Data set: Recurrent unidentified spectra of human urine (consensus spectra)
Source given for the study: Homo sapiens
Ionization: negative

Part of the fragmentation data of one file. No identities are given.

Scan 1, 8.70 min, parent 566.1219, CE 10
#mz | rel_int
187.0070 | 100
266.9641 | 12
375.0216 | 6

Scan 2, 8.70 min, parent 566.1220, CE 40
#mz | rel_int
79.9572 | 3
107.0501 | 6
187.0071 | 100
188.0106 | 1

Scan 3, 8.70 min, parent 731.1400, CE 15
#mz | rel_int
187.0070 | 100
543.1229 | 8

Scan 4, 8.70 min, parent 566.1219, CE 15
#mz | rel_int
187.0070 | 100
266.9641 | 4

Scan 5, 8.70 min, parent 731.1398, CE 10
#mz | rel_int
187.0070 | 100
543.1228 | 17
731.1366 | 2

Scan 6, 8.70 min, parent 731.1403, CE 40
#mz | rel_int
79.9573 | 6
80.9651 | 2
107.0501 | 16
128.0352 | 2
187.0071 | 100

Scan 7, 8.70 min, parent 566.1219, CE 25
#mz | rel_int
187.0071 | 100

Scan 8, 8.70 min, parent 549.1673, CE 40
#mz | rel_int
79.9573 | 4
80.9651 | 2
107.0501 | 12
187.0071 | 100
188.0107 | 1
189.0030 | 1

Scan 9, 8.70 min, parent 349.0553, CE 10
#mz | rel_int
113.0243 | 1
175.0248 | 1
280.9980 | 1
303.0469 | 3
303.0944 | 1
331.0896 | 2
349.0547 | 100

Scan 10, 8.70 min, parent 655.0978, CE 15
#mz | rel_int
187.0070 | 100
322.9216 | 3
412.9687 | 6
467.0809 | 10
655.0954 | 32

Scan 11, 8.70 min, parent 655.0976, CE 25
#mz | rel_int
107.0500 | 1
187.0070 | 100
322.9217 | 3
333.0118 | 1
412.9687 | 3
467.0810 | 14

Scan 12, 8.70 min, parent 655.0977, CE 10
#mz | rel_int
187.0070 | 43
188.0103 | 1
467.0800 | 2
655.0953 | 100

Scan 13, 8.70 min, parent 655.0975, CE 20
#mz | rel_int
187.0071 | 100
322.9218 | 3
412.9687 | 6
467.0810 | 14
655.0956 | 4

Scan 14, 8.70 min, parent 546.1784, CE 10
#mz | rel_int
187.0070 | 100
188.0105 | 4
397.0035 | 3
466.0522 | 2
546.1788 | 4

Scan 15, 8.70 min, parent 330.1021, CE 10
#mz | rel_int
162.0225 | 1
330.1017 | 100

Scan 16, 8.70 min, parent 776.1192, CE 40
#mz | rel_int
79.9572 | 3
80.9649 | 1
107.0500 | 7
187.0071 | 100
188.0107 | 4

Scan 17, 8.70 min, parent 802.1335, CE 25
#mz | rel_int
187.0071 | 100
188.0103 | 2
266.9644 | 3

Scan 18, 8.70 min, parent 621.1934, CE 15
#mz | rel_int
175.0247 | 1
241.1196 | 8
357.0830 | 6
379.0650 | 100
439.1343 | 3
445.1597 | 8
621.1909 | 6

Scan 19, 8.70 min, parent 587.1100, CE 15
#mz | rel_int
187.0070 | 100
189.0025 | 1
507.0481 | 4

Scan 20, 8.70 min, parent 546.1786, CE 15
#mz | rel_int
187.0070 | 100
188.0106 | 3
397.0041 | 2
466.0507 | 1

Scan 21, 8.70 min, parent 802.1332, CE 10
#mz | rel_int
187.0070 | 69
266.9640 | 17
375.0215 | 100
392.0482 | 77
397.0034 | 4

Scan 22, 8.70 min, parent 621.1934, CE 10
#mz | rel_int
241.1196 | 5
299.0783 | 1
357.0829 | 11
379.0650 | 100
439.1338 | 4
445.1596 | 10
621.1912 | 59

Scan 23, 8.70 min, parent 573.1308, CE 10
#mz | rel_int
187.0070 | 100

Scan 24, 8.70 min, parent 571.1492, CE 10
#mz | rel_int
187.0071 | 29
188.0104 | 1
189.0029 | 3
397.0034 | 2
571.1471 | 100

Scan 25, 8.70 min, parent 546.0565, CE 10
#mz | rel_int
178.2468 | 2
370.0233 | 2
546.0555 | 100

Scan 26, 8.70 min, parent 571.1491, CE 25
#mz | rel_int
187.0071 | 100
361.1509 | 4
571.1472 | 2

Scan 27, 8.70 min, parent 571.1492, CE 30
#mz | rel_int
107.0502 | 1
187.0072 | 100
361.1509 | 3

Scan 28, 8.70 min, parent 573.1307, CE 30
#mz | rel_int
107.0502 | 2
187.0070 | 100
188.0104 | 1
189.0028 | 2
385.0274 | 1

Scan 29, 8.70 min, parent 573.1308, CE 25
#mz | rel_int
107.0500 | 1
187.0071 | 100
188.0106 | 1
189.0029 | 3
397.0281 | 1

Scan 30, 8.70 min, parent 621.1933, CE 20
#mz | rel_int
113.0243 | 3
175.0248 | 2
181.0507 | 2
241.1196 | 13
357.0829 | 4
379.0649 | 100
439.1336 | 1
445.1596 | 4
